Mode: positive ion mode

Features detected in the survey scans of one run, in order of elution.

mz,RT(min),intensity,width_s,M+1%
165.987,12.36,2.4e1,7,-
117.961,12.36,1.2e1,5,-
285.907,12.36,3.0e0,3,-
101.072,12.37,1.4e1,6,-
213.889,12.37,7.1e0,4,-
137.988,12.37,5.1e0,8,-
111.981,12.38,1.1e1,5,-
112.965,12.38,8.1e0,5,-
300.883,12.39,6.1e0,2,-
151.984,12.39,4.1e0,7,-
130.967,12.40,1.5e1,7,-
114.018,12.40,8.6e0,4,-
140.954,12.41,1.4e1,5,-
108.019,12.41,3.0e0,3,-
522.360,12.42,3.8e1,5,-
100.473,12.42,3.0e0,5,-
387.805,12.42,2.0e0,4,-
126.971,12.43,1.3e1,5,-
111.802,12.43,2.0e0,4,-
142.988,12.44,1.9e1,3,-
146.975,12.44,1.2e1,5,-
556.453,12.44,7.1e0,3,-
110.520,12.44,4.1e0,4,-
187.990,12.44,3.0e0,3,-
600.448,12.45,4.1e0,4,-
155.958,12.46,3.0e0,5,-
454.370,12.46,2.0e0,5,-
113.963,12.47,3.6e1,7,-
112.518,12.48,2.8e1,55,-
101.506,12.48,1.2e1,4,-
188.981,12.48,5.5e0,6,-
181.986,12.48,5.1e0,5,-
149.025,12.49,2.6e1,5,-
138.981,12.49,1.2e1,9,-
522.351,12.50,2.6e1,8,-
165.987,12.50,2.1e1,5,-
258.891,12.50,1.1e1,4,-
223.990,12.51,2.6e1,5,-
111.746,12.51,2.0e0,3,-
243.888,12.52,1.9e1,5,-
103.957,12.52,4.1e0,5,-
145.960,12.53,2.2e1,8,-
111.590,12.53,4.3e0,3,-
289.903,12.53,3.0e0,5,-
108.964,12.54,5.2e0,3,-
140.998,12.55,2.8e1,7,-
165.991,12.55,2.3e1,6,-
282.911,12.55,8.1e0,3,-
200.978,12.55,3.0e0,4,-
101.504,12.56,8.4e0,5,-
556.433,12.57,7.9e0,4,-
284.913,12.57,1.4e1,6,-
144.987,12.57,1.0e1,5,-
188.972,12.57,6.1e0,4,-
130.003,12.57,6.1e0,4,-
117.959,12.58,1.6e1,7,-
166.957,12.58,4.1e0,5,-
260.897,12.58,4.1e0,5,-
241.887,12.59,2.7e1,7,-
124.956,12.59,6.4e0,3,-
102.015,12.59,5.1e0,4,-
389.816,12.59,3.0e0,4,-
223.991,12.60,2.1e1,4,-
258.892,12.61,1.6e1,6,-
108.966,12.61,7.1e0,4,-
109.519,12.61,7.1e0,4,-
100.963,12.61,6.8e0,5,-
145.956,12.62,1.6e1,7,-
111.975,12.62,1.4e1,5,-
159.971,12.62,1.2e1,5,-
109.966,12.62,4.1e0,7,-
249.871,12.62,3.0e0,3,-
144.992,12.63,9.6e0,4,-
103.962,12.63,4.1e0,2,-
207.005,12.63,3.4e0,4,-
605.421,12.63,2.0e0,3,-
182.972,12.63,3.6e1,4,-
276.055,12.63,6.1e0,3,-
100.013,12.64,2.0e1,21,-
313.920,12.64,1.3e1,4,-
295.891,12.64,5.1e0,4,-
111.344,12.64,2.0e0,5,-
146.971,12.65,7.0e0,4,-
284.918,12.66,1.2e1,5,-
116.969,12.66,5.8e0,6,-
287.906,12.66,5.1e0,6,-
374.848,12.66,2.0e0,5,-
522.358,12.67,2.4e1,5,-
149.945,12.67,4.1e0,3,-
111.868,12.67,3.3e0,3,-
112.147,12.67,2.0e0,6,-
101.071,12.68,1.2e1,5,-
101.009,12.68,8.9e0,5,-
363.311,12.68,6.1e0,6,-
185.142,12.68,2.0e0,3,-
114.016,12.68,8.1e0,5,-
110.520,12.68,6.0e0,3,-
145.959,12.69,2.0e1,6,-
205.090,12.69,5.1e0,4,-
429.310,12.70,2.0e1,4,-
468.390,12.70,1.3e1,9,-
125.972,12.70,1.1e1,7,-
101.064,12.70,6.1e0,6,-
149.984,12.70,5.1e0,3,-
161.976,12.70,4.1e0,5,-
102.008,12.70,3.0e0,5,-
256.921,12.71,1.4e1,4,-
109.514,12.71,3.0e0,2,-
125.968,12.72,1.5e1,6,-
114.054,12.72,4.1e0,2,-
103.505,12.72,3.0e0,3,-
112.900,12.72,2.0e0,2,-
112.147,12.72,2.0e0,6,-
130.967,12.73,1.7e1,15,-
142.991,12.73,1.2e1,4,-
119.959,12.73,3.0e0,6,-
109.964,12.73,2.0e0,5,-
128.953,12.73,2.3e1,14,-
140.953,12.73,1.3e1,3,-
178.990,12.73,1.1e1,6,-
138.978,12.73,1.0e1,3,-
183.964,12.73,7.3e0,6,-
254.921,12.73,7.1e0,6,-
151.978,12.73,6.5e0,9,-
157.083,12.73,4.1e0,3,-
182.959,12.74,2.5e1,5,-
429.323,12.74,2.3e1,10,-
153.981,12.75,8.5e0,4,-
113.517,12.75,4.1e0,3,-
105.956,12.76,2.0e0,4,-
171.986,12.77,6.1e0,4,-
155.975,12.77,5.1e0,5,-
155.005,12.78,9.4e0,5,-
114.074,12.78,3.0e0,4,-
256.911,12.79,8.4e0,6,-
103.959,12.79,3.0e0,6,-
116.973,12.79,3.0e0,5,-
295.893,12.79,4.1e0,4,-
100.270,12.79,2.0e0,3,-
105.956,12.79,2.0e0,4,-
243.886,12.80,1.8e1,4,-
102.128,12.81,6.1e0,8,-
178.982,12.81,6.1e0,4,-
140.995,12.82,3.2e1,11,-
149.027,12.82,7.1e0,4,-
111.704,12.82,6.0e0,3,-
126.976,12.82,5.6e0,7,-
103.959,12.82,3.0e0,6,-
186.975,12.83,3.6e1,3,-
154.971,12.83,2.2e1,3,-
159.976,12.83,9.1e0,3,-
490.779,12.83,3.0e0,3,-
290.920,12.83,2.0e0,3,-
108.961,12.84,8.1e0,3,-
241.882,12.84,3.1e1,4,-
258.896,12.84,1.4e1,4,-
101.008,12.84,7.1e0,7,-
102.505,12.84,5.1e0,8,-
112.837,12.85,2.0e0,5,-
110.518,12.86,7.1e0,7,-
102.005,12.86,3.0e0,3,-
100.012,12.87,1.7e1,10,-
154.997,12.87,8.1e0,5,-
149.984,12.87,7.5e0,3,-
313.905,12.88,1.1e1,6,-
286.901,12.88,8.1e0,6,-
102.095,12.88,3.0e0,5,-
156.987,12.89,1.4e1,4,-
116.977,12.89,4.1e0,2,-
112.089,12.89,3.0e0,5,-
114.012,12.90,8.9e0,5,-
101.013,12.90,8.1e0,9,-
260.888,12.90,3.0e0,4,-
112.440,12.90,2.0e0,4,-
115.966,12.90,3.1e1,36,-
169.976,12.90,1.0e1,3,-
112.962,12.90,9.1e0,3,-
244.892,12.90,6.1e0,4,-
438.382,12.90,6.0e0,4,-
111.924,12.90,5.1e0,4,-
363.302,12.91,1.1e1,5,-
126.970,12.91,8.0e0,4,-
494.807,12.92,2.0e0,5,-
101.509,12.93,1.3e1,9,-
473.347,12.94,7.1e0,4,-
187.989,12.94,6.6e0,3,-
102.126,12.94,5.1e0,6,-
114.966,12.94,4.1e0,4,-
259.894,12.94,4.1e0,5,-
102.509,12.95,4.5e0,6,-
408.373,12.95,4.1e0,8,-
204.966,12.95,2.0e0,4,-
112.521,12.95,3.0e1,5,-
130.969,12.95,9.2e0,4,-
169.984,12.95,9.1e0,4,-
167.989,12.95,6.1e0,5,-
520.736,12.96,2.0e0,7,-
243.890,12.98,2.8e1,5,-
144.978,12.98,1.4e1,4,-
153.962,12.99,8.1e0,5,-
272.893,12.99,6.1e0,4,-
709.646,12.99,3.0e0,3,-
241.887,13.00,3.4e1,9,-
223.995,13.00,3.2e1,4,-
130.966,13.00,1.3e1,3,-
153.986,13.00,1.0e1,5,-
157.999,13.01,1.0e1,6,-
114.017,13.01,8.1e0,9,-
340.350,13.01,7.1e0,7,-
468.386,13.01,5.6e0,7,-
215.879,13.01,3.0e0,3,-
112.085,13.02,5.1e0,4,-
520.736,13.03,2.0e0,7,-
240.884,13.04,5.1e0,4,-
278.922,13.04,4.1e0,3,-
113.964,13.05,3.3e1,14,-
113.015,13.05,2.9e1,7,-
100.012,13.05,2.0e1,10,-
128.954,13.05,1.5e1,8,-
111.455,13.05,3.0e0,6,-
111.747,13.05,3.0e0,4,-
159.970,13.06,6.1e0,6,-
102.504,13.06,4.1e0,5,-
223.989,13.07,2.9e1,3,-
242.890,13.07,8.1e0,5,-
163.985,13.07,6.0e0,4,-
117.932,13.07,5.1e0,4,-
144.956,13.07,3.6e0,6,-
165.987,13.08,2.5e1,9,-
167.989,13.09,6.1e0,3,-
102.133,13.09,4.1e0,4,-
224.997,13.10,7.1e0,6,-
154.968,13.11,2.6e1,4,-
188.979,13.11,7.1e0,4,-
126.978,13.12,6.6e0,4,-
101.964,13.12,6.1e0,5,-
550.437,13.12,2.0e0,6,-
154.972,13.12,2.8e1,12,-
137.969,13.13,1.6e1,4,-
114.015,13.13,1.1e1,6,-
109.019,13.13,5.3e0,5,-
253.904,13.13,3.0e0,5,-
153.985,13.14,1.1e1,6,-
160.981,13.14,4.1e0,5,-
213.901,13.14,4.1e0,2,-
100.110,13.14,2.0e0,4,-
468.383,13.14,2.0e0,4,-
140.993,13.15,3.2e1,11,-
245.881,13.15,1.5e1,5,-
100.958,13.16,1.1e1,3,-
197.992,13.17,4.1e0,4,-
108.023,13.17,6.1e0,5,-
131.532,13.17,4.1e0,3,-
113.514,13.17,2.0e0,4,-
165.983,13.18,1.9e1,4,-
149.031,13.18,6.1e0,3,-
110.523,13.18,4.1e0,4,-
102.959,13.18,2.0e0,3,-
427.389,13.18,2.0e0,3,-
241.884,13.19,2.6e1,4,-
130.969,13.19,1.3e1,7,-
112.964,13.19,1.1e1,6,-
109.104,13.19,4.1e0,3,-
163.991,13.20,1.1e1,5,-
425.763,13.20,3.0e0,2,-
170.970,13.21,2.0e0,5,-
195.988,13.23,1.3e1,6,-
115.964,13.23,2.9e1,3,-
137.965,13.23,1.4e1,8,-
182.186,13.23,5.1e0,4,-
182.969,13.24,3.9e1,6,-
101.009,13.24,9.0e0,8,-
109.520,13.24,6.3e0,4,-
101.505,13.25,1.0e1,3,-
114.015,13.25,1.0e1,4,-
113.518,13.25,8.1e0,7,-
165.990,13.26,2.9e1,10,-
302.968,13.26,5.1e0,3,-
151.984,13.26,5.1e0,5,-
112.080,13.26,4.1e0,5,-
197.001,13.26,4.1e0,2,-
154.969,13.27,2.5e1,3,-
483.268,13.27,8.1e0,3,-
223.993,13.28,2.4e1,4,-
111.971,13.28,8.4e0,4,-
179.991,13.29,4.1e0,4,-
128.954,13.30,1.5e1,3,-
142.991,13.31,2.1e1,12,-
144.980,13.31,1.3e1,4,-
539.197,13.32,1.6e1,5,-
103.958,13.32,4.1e0,4,-
575.380,13.32,2.0e0,4,-
465.259,13.33,2.7e1,6,-
100.009,13.33,2.0e1,7,-
113.965,13.34,3.2e1,15,-
125.962,13.34,9.1e0,3,-
124.965,13.34,5.2e0,6,-
109.984,13.34,3.0e0,4,-
483.281,13.34,1.1e1,4,-
108.963,13.34,4.1e0,4,-
140.999,13.36,3.1e1,4,-
158.003,13.36,6.1e0,2,-
112.972,13.37,9.1e0,5,-
102.506,13.37,4.1e0,5,-
927.225,13.37,3.0e0,5,-
112.518,13.38,3.3e1,27,-
126.972,13.38,7.1e0,4,-
154.966,13.39,2.4e1,4,-
130.968,13.39,9.1e0,6,-
223.992,13.39,3.3e1,11,-
155.969,13.39,7.6e0,7,-
124.957,13.39,6.4e0,8,-
141.961,13.40,3.6e1,3,-
138.971,13.40,1.1e1,13,-
115.967,13.41,2.9e1,10,-
465.257,13.41,2.2e1,3,-
287.901,13.41,6.1e0,6,-
101.011,13.43,1.5e1,3,-
128.952,13.43,1.3e1,6,-
108.965,13.43,5.1e0,5,-
146.990,13.44,7.1e0,3,-
241.887,13.45,3.8e1,18,-
113.016,13.45,3.4e1,14,-
115.964,13.45,3.3e1,9,-
790.609,13.45,4.1e0,5,-
473.242,13.45,3.0e0,6,-
137.972,13.45,1.5e1,5,-
539.196,13.45,1.1e1,4,-
443.327,13.45,8.1e0,3,-
139.473,13.45,5.1e0,4,-
213.888,13.45,4.1e0,3,-
163.993,13.46,6.1e0,3,-
436.721,13.46,2.0e0,5,-
142.995,13.47,1.6e1,4,-
537.203,13.47,7.1e0,4,-
188.986,13.47,3.0e0,3,-
186.980,13.48,4.0e1,7,-
114.077,13.48,5.1e0,4,-
447.244,13.49,1.3e1,6,-
147.949,13.49,8.9e0,3,-
110.018,13.50,3.8e1,44,-
284.919,13.50,1.7e1,5,-
125.967,13.50,9.1e0,6,-
114.023,13.50,6.1e0,4,-
140.955,13.50,1.7e1,8,-
111.874,13.50,3.0e0,3,-
183.966,13.51,1.0e1,4,-
145.953,13.52,2.2e1,4,-
111.380,13.52,3.0e0,5,-
139.463,13.52,3.0e0,4,-
113.965,13.54,2.9e1,3,-
188.974,13.55,8.1e0,3,-
149.023,13.55,5.1e0,5,-
102.006,13.55,3.0e0,4,-
243.884,13.56,3.6e1,23,-
158.962,13.56,3.1e1,5,-
117.960,13.56,1.2e1,10,-
290.604,13.56,5.1e0,3,-
707.488,13.56,4.1e0,3,-
140.995,13.56,4.0e1,17,-
111.977,13.56,6.1e0,5,-
128.954,13.57,1.3e1,5,-
245.883,13.58,2.4e1,3,-
186.975,13.59,3.9e1,3,-
101.507,13.60,1.5e1,11,-
282.915,13.61,9.1e0,5,-
196.000,13.61,7.1e0,2,-
112.966,13.62,1.1e1,4,-
124.957,13.62,7.0e0,8,-
141.959,13.63,4.0e1,5,-
245.883,13.63,2.0e1,6,-
247.889,13.63,6.3e0,5,-
215.898,13.64,5.1e0,3,-
112.519,13.65,3.3e1,15,-
101.012,13.65,1.1e1,12,-
102.124,13.66,5.8e0,5,-
100.013,13.67,2.4e1,10,-
141.983,13.68,4.0e1,4,-
178.996,13.68,8.1e0,4,-
270.089,13.69,7.1e0,4,-
145.957,13.70,2.9e1,6,-
137.964,13.70,1.1e1,4,-
159.966,13.70,7.1e0,4,-
286.908,13.71,1.1e1,9,-
291.887,13.71,7.1e0,3,-
791.557,13.71,5.1e0,4,-
186.980,13.72,3.9e1,9,-
790.591,13.72,1.2e1,6,-
274.860,13.72,7.1e0,7,-
130.968,13.73,7.2e0,8,-
126.971,13.75,5.1e0,5,-
246.885,13.76,5.1e0,5,-
243.890,13.77,3.8e1,17,-
110.522,13.77,7.1e0,11,-
804.612,13.77,6.1e0,4,-
223.991,13.78,3.8e1,13,-
158.963,13.78,2.8e1,6,-
165.987,13.78,2.1e1,8,-
273.166,13.78,5.1e0,4,-
138.975,13.78,1.3e1,4,-
